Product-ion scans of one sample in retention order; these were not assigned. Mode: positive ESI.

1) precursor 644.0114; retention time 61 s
strong (>30%): 602.025 644.012
medium (5-30%): 206.975 349.952 386.864 456.002 518.001 582.025 601.896 603.026 604.048 638.004 641.974
weak (<5%): 514.967

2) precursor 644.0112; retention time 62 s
strong (>30%): 602.024 644.010
medium (5-30%): 188.924 373.909 438.867 455.989 480.793 501.991 540.007 542.006 602.132 603.019 639.894 641.964

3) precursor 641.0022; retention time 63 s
strong (>30%): 602.021
medium (5-30%): 248.979 484.738 519.734 538.014 539.804 540.009 582.023 597.077 602.103 603.031 604.021 617.966 631.014

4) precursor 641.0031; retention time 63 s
strong (>30%): 602.031
medium (5-30%): 105.000 237.898 310.073 393.956 498.011 540.995 582.026 603.030 604.034 622.026 622.055 637.983 638.970

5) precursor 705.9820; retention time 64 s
strong (>30%): 602.024 644.008
medium (5-30%): 204.030 248.980 276.914 425.840 456.782 579.978 582.064 607.405 645.026 667.017 685.961 688.983

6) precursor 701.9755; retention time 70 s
strong (>30%): 622.021 644.009
medium (5-30%): 427.984 499.992 519.999 582.013 602.019 643.925 645.010 665.965 684.957 685.958

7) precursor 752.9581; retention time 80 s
strong (>30%): 705.982
medium (5-30%): 129.051 374.920 461.821 463.710 534.776 559.155 594.826 622.035 687.982 707.001 711.913 715.002 729.924

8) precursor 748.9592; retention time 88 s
strong (>30%): 705.987
medium (5-30%): 227.894 478.844 566.760 582.014 596.694 602.017 602.065 618.118 622.025 640.005 657.983 695.929 707.972

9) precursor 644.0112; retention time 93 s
strong (>30%): 644.005
medium (5-30%): 227.959 287.930 409.809 422.912 434.973 455.980 497.573 540.005 545.865 602.032 603.029 617.940 619.978

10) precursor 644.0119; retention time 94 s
strong (>30%): 602.029 644.005
medium (5-30%): 227.995 325.204 331.942 372.980 480.986 490.014 518.018 522.833 524.658 563.031 575.964 582.032

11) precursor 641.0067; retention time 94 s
strong (>30%): 602.021
medium (5-30%): 249.962 318.997 373.968 416.966 457.983 518.002 538.015 539.992 549.172 584.809 603.033 619.961 641.004

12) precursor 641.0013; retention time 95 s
strong (>30%): 602.021
medium (5-30%): 309.007 344.815 393.984 435.926 472.694 519.012 522.055 539.909 559.951 562.697 603.035 622.015 636.013

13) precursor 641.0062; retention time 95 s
strong (>30%): 602.018
medium (5-30%): 312.817 313.196 330.103 366.143 455.997 488.677 518.003 538.005 561.982 582.014 603.042 637.982 641.008

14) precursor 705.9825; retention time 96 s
strong (>30%): 602.026 644.010 705.980
medium (5-30%): 290.789 350.923 437.969 478.002 518.002 548.676 582.008 593.994 601.757 622.030 645.019

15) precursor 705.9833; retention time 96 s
strong (>30%): 602.022 644.014 705.985
medium (5-30%): 170.969 247.022 375.061 378.945 457.979 538.007 582.018 601.923 645.020 685.982 686.997

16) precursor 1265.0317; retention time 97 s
strong (>30%): 644.006
medium (5-30%): 507.824 533.734 560.834 613.735 645.020 646.014 760.644 777.623 889.669 994.884 1139.721 1153.764 1192.561

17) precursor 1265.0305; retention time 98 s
strong (>30%): 644.003 645.019
medium (5-30%): 561.701 626.072 650.705 814.539 928.583 963.731 1024.755 1030.779 1101.873
weak (<5%): 475.738 501.832 1085.696

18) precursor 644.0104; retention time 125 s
strong (>30%): 602.013 644.010
medium (5-30%): 166.997 210.908 436.981 458.747 520.005 537.987 542.007 562.004 579.036 582.067 602.071 602.981

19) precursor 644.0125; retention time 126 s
strong (>30%): 602.015 644.011
medium (5-30%): 350.938 438.862 477.989 541.129 545.422 582.000 602.057 602.170 603.074 639.953 639.982 640.973

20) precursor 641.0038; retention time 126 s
strong (>30%): 602.027
medium (5-30%): 379.233 434.979 603.031 637.965 641.003
weak (<5%): 159.001 325.894 386.903 538.021 540.015 559.269 601.371 602.088

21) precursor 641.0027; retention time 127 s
strong (>30%): 602.020
medium (5-30%): 254.141 300.985 331.000 351.985 353.963 374.016 518.027 540.997 542.006 582.015 602.081 602.175 602.995

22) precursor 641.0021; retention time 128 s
strong (>30%): 602.014
medium (5-30%): 225.982 270.965 309.977 393.973 455.979 531.911 558.012 569.244 599.965 601.775 601.958 603.024 638.989

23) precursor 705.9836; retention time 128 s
strong (>30%): 644.010 705.987
medium (5-30%): 268.989 315.985 316.816 416.890 538.005 564.665 581.999 602.025 622.029 660.883 685.970 690.998

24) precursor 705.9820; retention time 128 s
strong (>30%): 602.027 644.009 705.978
medium (5-30%): 351.966 456.013 518.029 520.062 529.956 573.966 582.039 603.037 622.022 645.005 685.963

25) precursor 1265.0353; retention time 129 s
strong (>30%): 644.010
medium (5-30%): 618.917 644.076 645.016 645.914 647.612 770.425 1010.699 1030.414
weak (<5%): 799.812 810.682 824.706 870.834 901.285

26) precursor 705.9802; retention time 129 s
strong (>30%): 602.023 644.007 645.012 705.985
medium (5-30%): 375.066 526.673 534.691 553.188 562.003 563.779 646.029 685.968 686.074 689.477

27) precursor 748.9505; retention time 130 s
strong (>30%): 602.026 695.956 705.984
medium (5-30%): 129.055 220.945 267.052 595.743 622.024 623.036 634.897 677.972 696.950 729.934 734.960

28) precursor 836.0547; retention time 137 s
strong (>30%): 215.028
medium (5-30%): 173.043 216.042 339.005 342.015 521.852 549.124 586.814 598.759 604.025 607.875 622.024 690.376 720.581

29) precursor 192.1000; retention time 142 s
strong (>30%): 192.099
medium (5-30%): 107.071 126.945 134.061 136.114 144.051 149.129 150.091 151.091 176.023

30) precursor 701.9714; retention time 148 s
strong (>30%): 602.021 644.022
medium (5-30%): 349.823 393.979 453.182 509.778 511.949 516.035 535.767 601.037 621.994 645.015 659.963 665.976

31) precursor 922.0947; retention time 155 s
strong (>30%): 301.070
medium (5-30%): 212.011 223.139 268.940 302.068 303.072 323.057 391.039 466.995 521.124 644.006 714.031 723.989 747.805

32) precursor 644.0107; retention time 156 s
strong (>30%): 518.005 582.010 602.024 644.013
medium (5-30%): 125.993 255.068 268.931 311.955 455.993 562.001 603.014 604.046 639.967 641.008

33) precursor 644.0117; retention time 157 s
strong (>30%): 602.020 644.017
medium (5-30%): 105.984 148.959 248.965 265.810 271.926 299.987 431.893 521.993 573.267 582.008 620.975 639.958

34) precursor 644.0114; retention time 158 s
strong (>30%): 602.024 603.022 644.010
medium (5-30%): 338.991 351.973 385.990 459.983 512.961 540.005 562.037 582.029 604.030 631.001 639.969

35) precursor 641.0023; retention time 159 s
strong (>30%): 602.024
medium (5-30%): 295.193 562.011 582.014 602.258 603.023 622.039 631.000 641.008
weak (<5%): 149.054 187.985 309.947 404.095 572.777

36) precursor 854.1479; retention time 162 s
strong (>30%): 644.011
medium (5-30%): 207.054 236.159 349.391 366.871 411.139 453.000 467.457 475.941 491.897 634.819 685.755 686.956 705.987

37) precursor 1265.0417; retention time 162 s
strong (>30%): 644.018
medium (5-30%): 484.452 516.742 576.327 594.411 622.032 643.656 643.891 645.003 943.494 979.970 980.065 988.177 1116.106

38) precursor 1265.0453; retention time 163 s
strong (>30%): 644.004
medium (5-30%): 385.232 558.647 584.450 587.911 626.819 643.851 645.013 659.990 685.726 803.825 1011.247 1066.813 1067.449

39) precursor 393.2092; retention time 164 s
strong (>30%): 393.210
medium (5-30%): 149.022 212.914 213.933 230.922 242.996 270.785 270.966 272.903 288.937 329.179 336.034 353.170 355.964

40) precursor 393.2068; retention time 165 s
strong (>30%): 393.206
medium (5-30%): 280.992 295.800 306.942 332.018
weak (<5%): 186.913 307.989

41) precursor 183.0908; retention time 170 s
strong (>30%): 183.089
medium (5-30%): 181.140
weak (<5%): 97.966

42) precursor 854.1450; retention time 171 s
strong (>30%): 644.012 645.009
medium (5-30%): 178.971 204.889 212.872 266.919 321.013 441.800 506.115 606.011 611.433 622.045 646.018 659.082

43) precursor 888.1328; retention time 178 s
strong (>30%): 267.112 644.011
medium (5-30%): 213.033 282.902 307.076 364.673 487.948 581.836 643.921 645.027 682.532 692.854 705.995 841.881

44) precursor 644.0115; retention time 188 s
strong (>30%): 602.020 644.010
medium (5-30%): 102.099 248.979 472.223 538.001 581.996 582.034 583.007 602.132 603.032 619.979 640.010 640.994

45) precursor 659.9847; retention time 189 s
strong (>30%): 582.017 602.031
medium (5-30%): 98.959 203.999 246.920 264.884 278.205 386.817 507.123 518.006 603.034 639.963 657.192 659.979

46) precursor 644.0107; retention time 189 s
strong (>30%): 602.016
medium (5-30%): 301.053 311.944 321.135 322.992 352.931 455.981 467.974 561.999 582.018 603.031 637.963 639.975 644.017

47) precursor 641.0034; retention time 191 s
strong (>30%): 602.026
medium (5-30%): 173.091 318.993 437.018 456.981 477.983 518.002 538.006 540.014 582.014 602.096 603.031 623.977 631.501

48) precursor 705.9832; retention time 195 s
strong (>30%): 644.011 705.990
medium (5-30%): 178.989 193.967 328.996 455.994 562.011 582.014 601.558 602.020 602.050 603.894 644.073 677.988

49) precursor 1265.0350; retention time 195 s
strong (>30%): 644.014 645.012
medium (5-30%): 140.069 355.076 520.003 528.623 578.564 583.164 622.041 624.643 647.569 843.091 880.768 1095.775

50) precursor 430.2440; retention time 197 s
strong (>30%): 159.063 216.121
medium (5-30%): 99.039 102.096 115.036 123.100 123.118 176.085 217.130 242.139 255.157 430.245
weak (<5%): 216.172 360.199

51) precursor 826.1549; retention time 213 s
strong (>30%): 205.129
medium (5-30%): 164.929 208.095 288.929 334.068 442.854 623.041 659.992 660.999 678.912 679.965 684.723 706.027 755.052

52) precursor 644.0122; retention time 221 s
strong (>30%): 602.018
medium (5-30%): 125.993 191.959 248.917 274.920 332.988 353.016 393.977 436.986 540.015 562.002 581.995 582.037 603.025

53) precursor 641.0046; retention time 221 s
strong (>30%): 602.023
medium (5-30%): 282.051 391.138 450.881 518.015 523.335 537.006 599.157 603.036 638.957 641.004
weak (<5%): 165.008 528.924 579.136

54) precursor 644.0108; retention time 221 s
strong (>30%): 602.027 644.010
medium (5-30%): 136.978 204.962 320.879 356.156 358.982 378.979 393.970 461.046 485.219 521.990 603.023 639.981

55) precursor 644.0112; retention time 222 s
strong (>30%): 602.022 644.014
medium (5-30%): 204.906 206.882 232.936 247.924 289.978 373.157 381.124 455.989 517.996 606.038 622.042 639.971

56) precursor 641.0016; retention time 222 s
strong (>30%): 602.015
medium (5-30%): 246.003 291.977 336.961 340.002 363.856 415.971 477.983 478.162 582.080 601.949 603.024 622.036 633.510

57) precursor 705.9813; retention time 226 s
strong (>30%): 644.012 705.984
medium (5-30%): 368.002 395.043 406.765 456.029 485.362 602.024 622.038 624.013 641.046 645.013 646.022 672.136

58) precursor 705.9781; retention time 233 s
strong (>30%): 644.012
medium (5-30%): 181.115 241.070 326.135 345.079 356.959 419.198 439.239 590.994 602.017 602.163 643.935 645.012 659.970

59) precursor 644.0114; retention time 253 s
strong (>30%): 602.021 644.010
medium (5-30%): 160.909 271.978 280.957 300.979 352.016 435.502 458.008 489.935 541.999 602.999 639.969 642.040

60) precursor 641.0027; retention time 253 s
strong (>30%): 602.024
medium (5-30%): 177.105 182.996 206.963 310.980 315.830 342.849 438.054 442.808 485.871 545.393 603.031 622.028 641.009

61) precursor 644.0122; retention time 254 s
strong (>30%): 518.019 602.021 603.024 644.009
medium (5-30%): 214.080 245.940 352.031 472.194 501.995 522.952 537.943 582.025 622.032 639.975

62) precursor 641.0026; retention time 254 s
strong (>30%): 602.027
medium (5-30%): 117.997 279.974 310.971 426.899 454.854 498.973 519.852 524.892 538.020 582.024 603.037 617.973 637.990

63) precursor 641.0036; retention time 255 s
strong (>30%): 602.021 641.006
medium (5-30%): 270.980 274.906 337.960 405.968 455.984 519.460 536.840 537.979 551.053 582.017 615.415 639.034

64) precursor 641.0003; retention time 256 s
strong (>30%): 602.025
medium (5-30%): 338.994 395.209 447.839 469.022 518.005 563.266 582.015 601.956 603.027 603.076 620.382 620.966 622.039

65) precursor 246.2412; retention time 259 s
strong (>30%): 246.239
medium (5-30%): 106.085 131.089 132.885 158.918 160.985 197.012 207.110 209.108 228.224 229.233

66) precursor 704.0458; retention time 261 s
strong (>30%): 644.013
medium (5-30%): 136.920 180.981 360.820 380.712 441.012 504.700 515.000 575.273 582.911 602.031 603.027 645.019 695.969

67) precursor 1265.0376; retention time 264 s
strong (>30%): 644.005
medium (5-30%): 510.865 538.056 539.776 580.113 582.783 621.948 622.040 622.946 645.015 657.668 669.355 675.081 980.036

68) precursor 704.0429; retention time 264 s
strong (>30%): 644.011
medium (5-30%): 321.773 332.826 332.888 334.864 414.821 436.720 452.759 453.719 503.007 549.972 582.027 622.042 645.010

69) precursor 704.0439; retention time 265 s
strong (>30%): 602.013 644.008
medium (5-30%): 251.074 284.130 309.828 330.998 358.129 414.931 483.012 582.018 665.971 684.989 696.870 697.988

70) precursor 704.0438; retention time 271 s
strong (>30%): 644.020
medium (5-30%): 154.892 252.891 297.082 308.871 352.997 360.216 499.781 502.718 544.765 582.826 602.047 603.030 686.968

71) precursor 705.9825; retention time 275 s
strong (>30%): 133.084 177.110 644.018
medium (5-30%): 117.092 124.081 155.096 221.143 396.999 455.020 513.298 602.035 613.313 645.023 705.983

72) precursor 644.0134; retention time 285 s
strong (>30%): 602.034 644.006
medium (5-30%): 221.933 271.947 288.936 300.984 393.973 517.999 538.010 543.871 603.033 605.065 619.962 637.948

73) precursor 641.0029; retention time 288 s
strong (>30%): 602.025
medium (5-30%): 268.918 295.968 296.247 300.978 303.059 311.084 517.997 540.002 540.146 600.976 603.061 622.024 640.996

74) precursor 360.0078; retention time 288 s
strong (>30%): 162.130
medium (5-30%): 99.103 123.113 133.090 163.139 169.028 169.099 188.920 200.869 223.162 237.119 243.033 273.243 340.247

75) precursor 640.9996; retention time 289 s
strong (>30%): 602.021
medium (5-30%): 165.010 290.933 322.916 384.469 444.302 455.188 542.243 552.956 601.914 603.026 604.700 622.015 640.995

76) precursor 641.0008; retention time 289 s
strong (>30%): 602.024
medium (5-30%): 147.104 300.978 309.187 374.966 512.823 557.992 559.027 582.011 601.975 602.101 619.935 622.062 640.995

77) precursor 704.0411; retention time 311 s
strong (>30%): 644.007
medium (5-30%): 218.095 262.849 327.927 344.948 353.124 452.905 460.705 537.000 600.000 602.052 622.046 645.035 645.991

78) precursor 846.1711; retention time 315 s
strong (>30%): 644.007
medium (5-30%): 178.950 225.146 226.145 227.000 236.742 245.065 416.712 420.938 532.905 575.282 645.016 647.014 790.042

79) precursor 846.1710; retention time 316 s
strong (>30%): 644.016
medium (5-30%): 220.020 223.164 225.150 237.094 318.932 325.127 436.787 508.805 558.950 644.988 645.030 750.921 807.511

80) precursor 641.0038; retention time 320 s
strong (>30%): 602.030 603.018 641.000
medium (5-30%): 150.008 318.018 346.960 372.156 522.015 525.038 540.759 569.020 576.187 597.009 600.136

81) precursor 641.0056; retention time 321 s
strong (>30%): 602.030
medium (5-30%): 133.086 157.068 257.143 373.964 381.034 386.395 518.028 531.204 538.008 597.038 603.018 619.984 628.836

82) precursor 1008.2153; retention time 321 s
strong (>30%): 622.031
medium (5-30%): 272.819 295.014 341.096 385.173 461.163 557.990 600.740 611.020 623.030 749.923 756.128 756.156 785.969

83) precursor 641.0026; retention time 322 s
strong (>30%): 602.023
medium (5-30%): 204.119 309.998 320.991 331.109 417.024 443.205 517.043 517.993 539.988 601.969 602.996 603.037 623.187

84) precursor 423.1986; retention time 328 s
strong (>30%): 423.202
medium (5-30%): 173.021 175.078 223.921 255.089 285.234 294.192 295.186 296.155 310.834 337.011
weak (<5%): 117.995 221.863 346.003

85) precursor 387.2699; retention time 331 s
strong (>30%): 387.271
medium (5-30%): 136.918 154.932 175.948 176.022 181.091 190.943 218.098 225.154 235.030 305.106 313.092 341.144 384.344

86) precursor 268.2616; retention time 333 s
strong (>30%): 268.262
medium (5-30%): 143.146 145.043 166.118 202.848 211.064 211.198 211.217 212.211 224.120 225.134 266.190

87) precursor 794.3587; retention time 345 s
strong (>30%): 794.356
medium (5-30%): 137.021 180.051 209.143 246.151 292.203 293.176 370.246 437.087 614.259 674.325 734.330 735.190 735.327

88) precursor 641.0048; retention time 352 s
strong (>30%): 602.021
medium (5-30%): 161.093 294.787 365.335 367.001 385.043 393.970 467.847 484.720 523.003 558.024 561.248 604.313 639.286

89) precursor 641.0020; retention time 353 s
strong (>30%): 255.020 351.961 481.181 502.002 602.032
medium (5-30%): 126.988 234.108 266.858 381.185 391.167 471.040 540.208 595.165 639.302

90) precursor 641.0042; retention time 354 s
strong (>30%): 602.025
medium (5-30%): 225.082 280.265 331.957 335.139 338.103 343.120 383.194 460.984 512.152 523.315 558.976 603.042 639.393

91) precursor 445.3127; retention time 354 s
strong (>30%): 445.316
medium (5-30%): 99.983 131.023 167.052 231.989 325.213 378.161
weak (<5%): 318.055 337.243 355.256

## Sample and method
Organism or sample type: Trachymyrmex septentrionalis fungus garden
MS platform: maXis
Preparation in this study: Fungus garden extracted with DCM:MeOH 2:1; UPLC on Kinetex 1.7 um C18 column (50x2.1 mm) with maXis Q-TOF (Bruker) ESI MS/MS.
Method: C18 UHPLC, maXis Q-TOF ESI
Material: fungus garden
Extract: DCM:MeOH 2:1
Study: 20180213 NSF FGA metadata MassIVE
